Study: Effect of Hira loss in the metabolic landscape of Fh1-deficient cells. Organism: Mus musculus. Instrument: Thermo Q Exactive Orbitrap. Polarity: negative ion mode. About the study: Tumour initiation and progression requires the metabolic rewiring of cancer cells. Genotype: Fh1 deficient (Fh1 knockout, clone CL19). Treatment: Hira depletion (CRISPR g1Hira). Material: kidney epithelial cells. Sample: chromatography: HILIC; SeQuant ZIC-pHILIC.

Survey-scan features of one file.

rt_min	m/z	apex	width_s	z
11.76	101.061	2.1e6	12	-
11.78	96.970	8.3e7	3	-
11.78	426.023	3.7e6	17	1
11.80	143.108	1.9e6	242	-
11.82	94.981	2.6e6	17	-
11.84	174.947	7.5e6	16	-
11.84	158.926	2.2e6	6	-
11.86	96.970	1.8e8	8	1
11.86	194.947	1.4e8	15	1
11.86	176.936	8.8e7	15	1
11.86	292.924	2.6e7	17	1
11.86	78.959	2.2e7	20	-
11.86	254.914	8.5e6	12	-
11.86	512.824	5.5e6	27	1
11.86	414.847	5.5e6	20	1
11.86	334.880	4.6e6	14	1
11.86	308.058	3.0e6	20	1
11.86	236.903	2.5e6	12	-
11.86	216.929	1.1e6	20	-
11.86	610.801	1.1e6	31	-
11.90	133.014	4.4e6	3	-
11.90	390.901	2.8e6	20	-
11.95	133.014	3.1e7	5	1
11.95	71.014	9.8e6	5	1
11.95	101.061	2.1e6	5	-
11.99	115.004	1.6e8	9	1
11.99	212.981	3.6e6	10	1
11.99	89.024	1.2e6	262	-
12.03	101.061	2.1e6	5	-
12.03	115.008	1.2e6	8	-
12.05	259.023	1.5e6	20	1
12.05	96.960	1.4e6	14	-
12.11	101.061	2.0e6	6	-
12.20	78.959	8.8e6	10	-
12.24	96.970	6.3e7	5	-
12.24	168.991	7.3e6	9	1
12.24	266.968	1.7e6	9	1
12.28	139.007	1.6e6	9	-
12.30	101.061	2.2e6	10	-
12.34	289.116	1.1e7	8	1
